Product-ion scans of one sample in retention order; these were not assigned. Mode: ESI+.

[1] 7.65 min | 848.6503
<mz>184.0729 789.6122 790.6168 848.6481</mz>
<y>15 4 24 100</y>

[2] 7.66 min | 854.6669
<mz>184.0732 795.5034 796.6178</mz>
<y>15 4 100</y>

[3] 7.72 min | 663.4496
<mz>383.1396 439.1999 495.2628 551.3234 607.3881 663.4486</mz>
<y>4 10 34 34 43 100</y>

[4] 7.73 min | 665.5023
<mz>385.1479 439.2101 440.2009 441.2137 495.2554 496.2492 496.2685 496.2839 497.2687 552.3349 552.3527 553.3273 566.5709 608.3672 608.3981 609.3855 647.5825 647.6299 665.5049</mz>
<y>1 1 3 2 2 1 3 1 9 3 1 8 1 1 2 11 1 1 100</y>

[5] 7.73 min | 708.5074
<mz>439.1982 495.2630 551.3224 607.3868 651.2021 663.4490 667.2357 708.5056</mz>
<y>4 21 22 30 3 64 17 100</y>

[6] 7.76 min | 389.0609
<mz>116.9678 195.0356 371.0544</mz>
<y>28 100 18</y>

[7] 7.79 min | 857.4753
<mz>184.0731 799.6613</mz>
<y>16 100</y>

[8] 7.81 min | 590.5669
<mz>89.0619 133.0845 151.0956 177.1125 195.1221 377.3272 391.3431 590.5720</mz>
<y>2 7 5 2 27 4 14 100</y>

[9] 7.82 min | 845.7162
<mz>184.0734 787.6630 845.7151</mz>
<y>18 100 14</y>

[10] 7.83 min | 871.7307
<mz>184.0729 813.6771 871.7310</mz>
<y>16 100 12</y>

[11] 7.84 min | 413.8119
<mz>86.1007 118.9241 162.9400 162.9453 184.0687 233.9895 235.1308 240.0308 264.2704 265.2712 293.0004 293.0088 294.0112 312.0181 321.2129 404.8123 413.8115</mz>
<y>3 3 4 5 3 7 3 2 10 2 5 1 7 2 8 20 100</y>

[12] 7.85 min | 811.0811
<mz>184.0732 626.5768 627.5869 628.5915 750.5774 751.5764 752.5818 776.5839 787.6671</mz>
<y>44 12 68 5 18 100 13 5 8</y>

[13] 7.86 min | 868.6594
<mz>184.0738 810.5981 868.6606</mz>
<y>11 100 51</y>

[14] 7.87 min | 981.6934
<mz>184.0739 787.6658 981.6926</mz>
<y>14 100 20</y>

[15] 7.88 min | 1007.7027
<mz>184.0736 813.6812 1007.7117</mz>
<y>12 100 19</y>

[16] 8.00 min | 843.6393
<mz>184.0737 652.6059 653.6135 767.6671 785.5897 785.6539 814.6855 835.6770</mz>
<y>42 15 6 8 100 21 7 27</y>

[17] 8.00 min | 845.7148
<mz>184.0730 787.5925 787.6652 845.7089</mz>
<y>20 6 100 19</y>

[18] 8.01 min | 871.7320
<mz>184.0734 813.6813 871.7321</mz>
<y>16 100 12</y>

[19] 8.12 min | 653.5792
<mz>59.0630 355.2930 356.2814 407.3139 520.4354 595.5666 618.5488 635.6190 653.5775</mz>
<y>26 2 2 1 1 2 3 3 100</y>

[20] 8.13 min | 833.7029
<mz>184.0728 650.5273 774.5112 774.5634 775.6340 788.6041 804.1267 833.6998</mz>
<y>18 1 1 1 5 1 1 100</y>

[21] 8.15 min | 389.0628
<mz>116.9685 195.0361 371.0532 389.0635</mz>
<y>27 100 20 8</y>

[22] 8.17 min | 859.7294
<mz>184.0731 801.6796 859.7305</mz>
<y>15 100 14</y>

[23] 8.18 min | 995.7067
<mz>184.0731 801.6799 995.7068</mz>
<y>12 100 20</y>

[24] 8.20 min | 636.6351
<mz>59.0637 69.0700 262.2586 264.2664 265.2797 337.2713 337.2856 339.2916 442.2954 472.9333 472.9648 576.4385 601.4864 601.5162 618.5828 618.6048 619.5282 636.6361</mz>
<y>14 1 3 5 2 8 1 13 2 3 5 4 18 30 8 19 7 100</y>

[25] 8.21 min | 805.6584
<mz>59.0626 184.0720 185.0767 186.0776 431.3331 622.4752 622.4932 626.5775 640.6197 643.5259 746.4612 746.4754 747.5883 747.6381 750.5671 764.5760 764.6030 765.5999 786.5996 787.5938 787.6600 787.6859 788.6624 801.6512 801.6866 802.6858 803.0606</mz>
<y>7 100 32 27 4 6 13 5 5 25 6 9 10 7 8 5 9 4 14 8 25 13 5 5 28 8 6</y>

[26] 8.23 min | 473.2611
<mz>59.0627 59.0691 116.9702 195.0360 237.0859 279.0915 390.9615 412.8374 413.3092 473.2655</mz>
<y>14 3 3 33 17 19 3 13 7 100</y>

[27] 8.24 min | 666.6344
<mz>264.2671 282.2798 311.2921 337.2692 369.3357 621.3151 630.5989 630.6249 631.5577 648.6235 649.5478 666.6354</mz>
<y>4 6 10 5 5 2 5 5 11 52 4 100</y>

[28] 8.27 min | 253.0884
<mz>59.0634 116.9682 134.9784 195.0362 253.0903</mz>
<y>44 66 5 100 8</y>

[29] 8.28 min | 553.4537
<mz>195.0424 371.0560 550.5915 550.6270 551.7023 553.4556</mz>
<y>1 2 1 18 1 100</y>

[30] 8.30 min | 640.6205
<mz>264.2679 282.2805 300.2897 318.2993 339.2911 340.2912 340.3569 341.2946 595.6122 604.6020 605.5378 622.6085 640.6182</mz>
<y>4 4 5 2 3 4 2 3 3 6 23 43 100</y>

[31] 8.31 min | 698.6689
<mz>59.0623 184.0713 295.2210 311.2914 369.3407 397.2912 425.3135 444.9837 551.4786 621.0083 640.5857 640.6285 653.6358 663.5906 680.6406 698.6630</mz>
<y>6 1 2 7 14 5 2 3 5 3 1 5 3 5 7 100</y>

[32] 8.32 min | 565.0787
<mz>195.0350 310.9973 329.0069 371.0533 565.0851</mz>
<y>26 5 13 100 10</y>

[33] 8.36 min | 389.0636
<mz>116.9684 195.0361 371.0546 389.0638</mz>
<y>26 100 22 8</y>

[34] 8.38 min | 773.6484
<mz>184.0725 264.2698 614.6139 614.6389 632.6296 755.6369 773.6442</mz>
<y>14 3 10 4 57 6 100</y>

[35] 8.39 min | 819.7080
<mz>184.0727 185.0762 186.0782 187.0801 654.6226 761.5824 764.5856 778.6117 801.6798 815.6944 816.7092 819.7050</mz>
<y>15 5 5 1 1 14 2 1 5 3 1 100</y>

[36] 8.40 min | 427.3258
<mz>86.0998 101.0589 102.0651 104.1082 136.9348 162.9457 180.9564 184.0731 195.0430 222.0173 222.0291 232.9939 240.0302 264.2685 295.2075 410.2900 418.3177 427.3272</mz>
<y>2 2 1 2 1 9 3 1 1 6 1 3 2 8 4 1 25 100</y>

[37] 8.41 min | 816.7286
<mz>184.0727 185.0757 758.5630 798.6880 814.0722</mz>
<y>100 27 5 11 6</y>

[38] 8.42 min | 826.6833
<mz>184.0728 654.6130 778.6013 815.6929 816.6955</mz>
<y>32 15 32 100 9</y>

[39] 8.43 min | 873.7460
<mz>184.0730 815.6954 873.7499</mz>
<y>17 100 13</y>

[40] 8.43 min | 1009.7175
<mz>184.0725 815.6946 1009.7211</mz>
<y>12 100 19</y>

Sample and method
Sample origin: Homo sapiens
Time: 3 months
Clinical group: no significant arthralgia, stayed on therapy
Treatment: aromatase inhibitor therapy
Method: positive mode
Material: serum
Data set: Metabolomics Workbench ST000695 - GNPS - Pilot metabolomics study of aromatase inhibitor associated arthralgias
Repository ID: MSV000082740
